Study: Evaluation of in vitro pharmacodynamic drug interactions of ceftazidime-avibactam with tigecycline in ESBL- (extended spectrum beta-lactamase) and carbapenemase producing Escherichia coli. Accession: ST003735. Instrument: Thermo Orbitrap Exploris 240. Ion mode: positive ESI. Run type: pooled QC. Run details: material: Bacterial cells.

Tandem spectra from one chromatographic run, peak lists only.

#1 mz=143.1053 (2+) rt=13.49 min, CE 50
228.410   100
112.087   28
106.561   58
98.060   30
92.564   43
86.096   33
78.566   58
70.065   73
65.060   32
55.054   43

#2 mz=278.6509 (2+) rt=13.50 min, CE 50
354.186   23
336.811   22
303.178   29
228.433   71
228.400   70
175.119   26
153.066   63
125.071   32
120.081   25
70.065   100

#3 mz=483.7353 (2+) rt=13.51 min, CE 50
444.491   8
228.417   100
192.863   9
158.995   8
147.861   9
101.047   9

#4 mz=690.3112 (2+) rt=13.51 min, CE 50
502.956   6
315.391   6
228.423   100
187.107   13
175.097   5
171.077   7

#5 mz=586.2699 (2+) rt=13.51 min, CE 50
749.448   39
737.997   31
228.437   100
228.391   80
171.726   29
143.918   29

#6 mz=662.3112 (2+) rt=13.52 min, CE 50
712.200   32
587.350   29
550.544   31
514.845   30
390.096   31
228.434   100
228.401   100
187.108   29
171.151   31
171.078   36

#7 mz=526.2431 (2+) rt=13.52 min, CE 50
766.348   12
577.918   11
228.417   100
227.611   10
189.087   20
132.849   10
130.626   11
128.582   11
110.508   11

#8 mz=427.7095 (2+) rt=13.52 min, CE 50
374.011   93
364.618   94
244.166   96
209.049   100
95.433   85

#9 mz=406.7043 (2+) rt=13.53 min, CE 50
762.318   12
342.434   11
302.286   12
228.413   100
218.991   10
182.584   10
143.102   11
114.264   11
101.838   10
97.310   11

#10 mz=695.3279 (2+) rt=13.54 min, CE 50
1267.617   42
1267.238   39
695.331   53
677.845   41
524.293   40
386.445   35
248.823   34
228.406   100

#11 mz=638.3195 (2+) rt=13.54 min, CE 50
1090.504   23
983.740   18
304.640   17
259.601   15
242.634   15
228.409   100

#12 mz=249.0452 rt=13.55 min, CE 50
226.802   29
184.126   26
126.035   41
124.019   91
123.149   26
77.027   100
77.010   43
74.060   42
72.081   44

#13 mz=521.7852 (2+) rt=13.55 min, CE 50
825.449   27
641.648   25
369.052   24
256.645   24
242.293   25
228.421   100
157.766   27
156.188   24
135.592   24
129.102   73

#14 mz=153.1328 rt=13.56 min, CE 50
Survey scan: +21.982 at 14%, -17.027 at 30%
89.098   100
81.036   11
79.885   13

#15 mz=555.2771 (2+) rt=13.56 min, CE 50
228.441   15
228.410   100
156.077   58
126.426   12

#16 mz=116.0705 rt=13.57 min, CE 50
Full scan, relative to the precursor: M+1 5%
116.071   19
70.065   100

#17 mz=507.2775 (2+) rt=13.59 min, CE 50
1009.556   22
897.877   25
816.810   23
600.616   27
308.982   20
228.433   100
228.400   92
187.998   33
160.573   21
143.117   25

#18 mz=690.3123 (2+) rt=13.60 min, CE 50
1317.815   15
1193.494   15
1121.757   14
926.375   17
756.331   25
677.502   17
628.274   19
454.230   30
228.418   100
187.108   41

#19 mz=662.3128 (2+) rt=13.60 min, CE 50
1053.331   19
553.050   18
374.194   21
271.693   18
228.437   34
228.406   100
187.108   23
162.752   17
140.603   16
140.136   17

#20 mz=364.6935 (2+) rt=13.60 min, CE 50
228.474   22
228.414   100
214.698   24
134.485   23
95.593   24
94.840   26
87.268   23
86.060   53
84.081   27
80.548   24

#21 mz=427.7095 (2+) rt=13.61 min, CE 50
738.026   16
715.532   15
611.252   24
576.665   15
483.194   49
381.050   14
311.147   22
294.117   14
228.417   100
127.087   19

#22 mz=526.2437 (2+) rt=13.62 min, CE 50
245.820   10
228.417   100
189.086   11
177.371   12
129.103   8
110.072   15

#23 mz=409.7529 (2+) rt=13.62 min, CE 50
590.890   11
300.454   12
228.417   100
203.104   16
140.926   11
129.102   40
102.055   15

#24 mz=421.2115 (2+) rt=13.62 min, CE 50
228.435   80
228.403   100
179.458   23
168.965   27
127.550   25
106.159   24
99.688   25

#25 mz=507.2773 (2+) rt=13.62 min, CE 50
559.253   27
398.405   24
348.664   24
337.744   31
228.447   33
228.428   100
228.371   44
211.846   26
119.753   23

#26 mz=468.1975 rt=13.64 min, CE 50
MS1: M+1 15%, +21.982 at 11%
202.072   34
84.081   100
70.065   84
58.065   38
52.070   40

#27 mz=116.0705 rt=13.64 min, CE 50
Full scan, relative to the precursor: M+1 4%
116.071   20
70.065   100

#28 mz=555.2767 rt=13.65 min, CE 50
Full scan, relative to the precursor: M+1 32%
539.390   33
506.572   33
156.077   53
140.915   29
137.957   28
110.072   93
84.081   69
82.023   27
70.065   100

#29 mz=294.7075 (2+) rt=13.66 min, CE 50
552.507   13
402.755   13
228.431   45
228.399   29
159.548   11
129.102   71
86.097   50
84.081   100
72.081   94

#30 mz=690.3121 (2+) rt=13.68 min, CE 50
1132.682   18
338.491   16
308.440   21
305.099   20
228.431   100
228.399   47
161.279   17

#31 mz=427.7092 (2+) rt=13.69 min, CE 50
611.247   12
483.199   22
260.640   11
228.417   100
164.784   12
158.023   13
155.045   14
132.224   12
123.177   11

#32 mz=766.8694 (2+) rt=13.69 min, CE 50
1228.606   8
1090.511   19
656.389   9
228.438   33
228.407   100

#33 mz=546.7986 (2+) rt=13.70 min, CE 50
264.954   25
255.481   23
233.427   19
228.428   100
211.735   19
182.222   22
173.554   19
149.695   19
127.071   19

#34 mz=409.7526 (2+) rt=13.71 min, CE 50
228.411   100
129.102   16
86.870   9

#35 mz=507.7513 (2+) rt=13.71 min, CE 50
927.013   17
228.440   28
228.409   100

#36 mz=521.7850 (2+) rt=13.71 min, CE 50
978.192   22
660.016   17
228.409   100
187.128   17
181.016   17
129.102   18

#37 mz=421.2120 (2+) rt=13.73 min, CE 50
639.329   40
604.008   43
530.128   40
507.273   38
389.637   36
312.340   36
291.630   40
228.427   100

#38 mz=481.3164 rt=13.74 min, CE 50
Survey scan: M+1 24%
327.143   38
225.128   100
202.107   36
52.052   36

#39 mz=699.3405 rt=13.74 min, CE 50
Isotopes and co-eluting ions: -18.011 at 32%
699.345   100
304.723   75
149.142   65
86.060   84
84.081   88

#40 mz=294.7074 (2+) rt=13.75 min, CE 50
376.260   6
228.407   25
212.141   6
185.164   4
130.086   10
129.102   62
86.096   48
84.081   75
84.044   6
72.081   100

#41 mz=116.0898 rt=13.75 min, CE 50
70.065   100

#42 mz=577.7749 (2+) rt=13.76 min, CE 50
943.462   25
646.123   23
595.974   24
560.669   26
375.668   21
228.407   100
171.147   26
171.077   25
129.103   29

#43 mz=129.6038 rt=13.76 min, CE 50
84.081   100
84.044   3
56.049   3

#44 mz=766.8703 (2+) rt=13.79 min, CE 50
1090.511   45
559.189   23
349.957   21
228.404   100

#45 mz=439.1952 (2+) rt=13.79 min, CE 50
762.464   16
673.325   22
228.425   100
132.302   15
124.040   54
120.137   18
110.537   15
103.439   15

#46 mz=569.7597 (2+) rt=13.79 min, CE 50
771.360   17
423.478   14
344.295   19
228.480   17
228.421   100
228.370   31
133.319   16

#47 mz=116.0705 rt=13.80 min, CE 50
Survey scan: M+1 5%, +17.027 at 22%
116.071   21
70.065   100

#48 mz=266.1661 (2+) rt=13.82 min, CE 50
403.229   6
378.157   6
290.146   8
228.425   75
228.395   9
112.087   6
110.071   36
84.081   100
74.416   6
70.065   14

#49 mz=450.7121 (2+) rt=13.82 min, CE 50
617.037   7
289.556   7
230.677   7
228.418   100
180.490   7
99.134   7

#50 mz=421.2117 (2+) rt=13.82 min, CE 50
659.103   9
427.086   10
228.435   77
228.402   100
137.355   9
127.321   9
121.353   8
108.910   10
89.644   9

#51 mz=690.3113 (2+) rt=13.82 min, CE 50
1177.216   32
590.164   30
475.744   27
228.450   87
228.402   100
228.391   75

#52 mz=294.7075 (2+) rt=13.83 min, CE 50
376.257   7
230.151   7
228.425   12
185.165   7
147.113   7
130.086   8
129.102   63
86.096   56
84.081   74
72.081   100

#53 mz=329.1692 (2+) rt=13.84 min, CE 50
510.528   17
228.418   100
213.913   15
169.735   15
130.248   14
119.460   15
84.081   44
84.044   84
72.053   14
70.065   52

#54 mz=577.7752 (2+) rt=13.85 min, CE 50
721.650   35
694.799   36
513.746   42
450.961   34
388.222   53
228.407   100
178.728   35
171.079   43
143.081   37

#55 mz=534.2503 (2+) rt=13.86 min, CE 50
733.350   19
327.336   18
228.426   100
221.901   19
189.085   21

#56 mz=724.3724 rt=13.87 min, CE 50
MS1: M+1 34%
724.373   100
661.839   23
538.633   22
234.746   23
112.087   36

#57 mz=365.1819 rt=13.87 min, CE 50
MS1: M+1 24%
245.013   14
146.060   33
117.046   18
84.081   100
73.081   17

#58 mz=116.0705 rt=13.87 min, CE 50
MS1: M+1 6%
116.071   21
70.065   100

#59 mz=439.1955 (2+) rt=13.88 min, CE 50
341.599   30
338.555   33
228.427   100
138.311   32
136.614   29
124.039   62
117.507   32

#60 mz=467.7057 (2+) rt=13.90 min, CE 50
909.214   12
730.351   33
333.297   13
312.841   12
251.791   12
228.411   100
160.989   11
124.040   58
112.087   16
110.088   12

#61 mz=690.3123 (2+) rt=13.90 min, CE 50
926.404   24
895.396   22
798.339   38
628.268   31
454.229   33
448.202   16
228.410   85
187.108   100
171.076   27
143.081   22

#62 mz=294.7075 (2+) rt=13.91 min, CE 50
519.087   21
228.432   100
228.399   70
129.102   43
86.096   48
84.081   94
77.032   16
72.081   76
70.066   16

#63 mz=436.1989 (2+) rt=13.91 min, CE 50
657.296   24
343.631   19
325.470   20
228.411   100
225.679   22
187.108   20

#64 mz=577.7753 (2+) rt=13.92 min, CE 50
408.222   6
228.418   100
208.682   6
183.327   8
177.569   6
147.113   6

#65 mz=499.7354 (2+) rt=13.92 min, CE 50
435.702   13
228.438   44
228.405   100
143.211   12

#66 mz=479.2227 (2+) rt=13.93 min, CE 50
427.194   29
310.762   26
268.100   26
238.366   26
228.434   97
228.401   100
208.707   29
132.126   34
129.726   30

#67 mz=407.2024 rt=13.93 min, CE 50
86.060   62
84.081   52
84.044   49
70.065   100
55.986   42

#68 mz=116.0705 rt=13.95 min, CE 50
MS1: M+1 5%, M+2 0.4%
116.071   23
70.065   100

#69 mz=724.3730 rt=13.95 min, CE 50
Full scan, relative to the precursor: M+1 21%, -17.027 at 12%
724.377   100
707.346   32
379.800   29
370.231   31
169.108   51
126.871   26
118.949   26
98.060   31

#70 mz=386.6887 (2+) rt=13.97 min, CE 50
661.375   32
285.505   27
228.454   34
228.406   100
112.274   26
86.061   29

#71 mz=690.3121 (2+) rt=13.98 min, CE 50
895.386   22
798.340   32
628.272   34
454.228   31
448.199   43
228.415   54
187.107   100
171.077   54
155.081   22
143.082   26

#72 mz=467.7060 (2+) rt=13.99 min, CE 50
584.093   12
314.323   10
228.429   100
228.397   30
178.042   9
148.094   8
124.039   15
114.101   10

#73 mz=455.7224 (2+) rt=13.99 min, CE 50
257.749   7
228.439   24
228.408   100
152.108   9

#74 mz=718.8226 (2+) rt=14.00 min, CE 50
645.548   32
228.503   28
228.444   88
228.395   100
228.335   26
194.268   30

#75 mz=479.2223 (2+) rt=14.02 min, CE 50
828.762   12
799.138   11
228.426   100
170.786   12
139.820   13

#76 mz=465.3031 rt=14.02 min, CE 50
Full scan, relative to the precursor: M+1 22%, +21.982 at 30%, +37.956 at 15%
228.423   100
94.656   15
84.081   16
72.486   18
70.065   26
65.139   13
59.211   14

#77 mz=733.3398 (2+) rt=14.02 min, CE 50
228.413   100
196.633   26

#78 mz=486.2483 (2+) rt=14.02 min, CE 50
717.661   73
228.405   100
166.168   63
116.070   70

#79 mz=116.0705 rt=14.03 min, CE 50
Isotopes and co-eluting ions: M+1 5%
116.071   21
70.065   100

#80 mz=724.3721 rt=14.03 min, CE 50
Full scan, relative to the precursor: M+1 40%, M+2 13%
724.378   100
707.350   44
511.245   19
277.081   15
169.109   35
155.082   18
127.086   17
112.087   32

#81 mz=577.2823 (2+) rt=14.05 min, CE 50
982.173   25
637.544   30
377.166   70
262.140   88
228.423   94
173.129   76
147.113   70
130.087   73
129.103   100

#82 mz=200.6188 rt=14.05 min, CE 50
129.102   2
99.055   4
84.081   100
70.065   3
67.054   5
56.050   4

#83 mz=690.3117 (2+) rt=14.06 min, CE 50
1216.901   36
935.042   37
798.334   55
628.263   40
600.069   36
454.233   49
228.412   100
187.108   64
171.077   56
143.081   41

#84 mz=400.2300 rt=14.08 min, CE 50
366.303   19
273.346   21
228.418   100
163.261   19
115.514   21
94.697   18
83.787   21
70.065   34
56.729   18

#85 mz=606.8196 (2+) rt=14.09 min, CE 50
797.422   32
573.454   18
521.271   16
432.521   17
388.218   19
252.809   16
228.427   100
190.721   16
189.245   19
171.075   19

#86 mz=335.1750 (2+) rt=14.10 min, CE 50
228.439   42
228.408   100
177.320   16
128.029   20
126.137   18
115.087   19
86.060   27
84.008   17
82.544   19
80.523   17

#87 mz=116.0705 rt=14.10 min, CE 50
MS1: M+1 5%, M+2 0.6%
116.071   22
70.065   100

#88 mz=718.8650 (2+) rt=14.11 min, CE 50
1275.319   20
1036.616   17
718.869   69
353.105   15
244.132   15
228.429   100
228.398   39
187.108   29
171.076   28

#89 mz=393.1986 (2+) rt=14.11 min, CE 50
568.246   23
398.177   18
228.418   100
195.076   20
153.066   17
130.086   27
129.103   23
125.071   18
86.060   54
84.081   79

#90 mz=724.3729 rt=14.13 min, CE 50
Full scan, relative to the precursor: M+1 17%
724.375   100
707.350   36
273.171   21
112.087   26

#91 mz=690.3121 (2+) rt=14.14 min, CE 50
737.421   14
324.632   14
228.426   100
228.395   30

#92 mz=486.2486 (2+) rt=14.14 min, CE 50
612.915   19
546.103   21
446.233   28
228.417   100
190.302   23
129.103   41
128.592   22

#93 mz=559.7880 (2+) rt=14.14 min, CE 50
584.980   21
559.791   24
460.205   18
228.417   100
228.361   28
224.245   20
120.081   24
117.575   19

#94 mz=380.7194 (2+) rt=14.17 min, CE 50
260.180   4
228.418   100
214.171   4
156.363   5
85.065   5
84.081   23

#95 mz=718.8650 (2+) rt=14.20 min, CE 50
1249.617   10
893.421   10
718.866   100
683.349   16
625.798   11
625.303   28
357.178   15
228.424   49
187.108   27
171.077   23

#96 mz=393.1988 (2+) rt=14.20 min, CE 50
493.675   17
228.424   100
177.997   16
176.360   18
100.995   20
95.857   19
86.060   22
84.081   34
83.958   19

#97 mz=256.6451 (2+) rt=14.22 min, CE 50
324.896   8
228.411   100
223.145   8
214.648   8
139.087   8
110.071   43
98.096   39
98.060   18
84.081   52
70.065   13

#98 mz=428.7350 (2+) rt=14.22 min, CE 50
670.539   20
484.636   22
228.419   100
184.321   22
173.930   20
129.102   44
115.034   18
114.641   18
101.071   33

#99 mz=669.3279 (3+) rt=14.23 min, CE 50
1264.944   24
648.328   24
648.000   90
647.654   100
407.096   22
348.914   20
228.431   62
228.401   32
187.108   21

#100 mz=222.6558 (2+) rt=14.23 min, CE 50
228.411   40
175.119   14
162.092   7
98.061   9
94.084   8
89.098   8
87.542   6
86.096   8
70.065   100
60.056   24
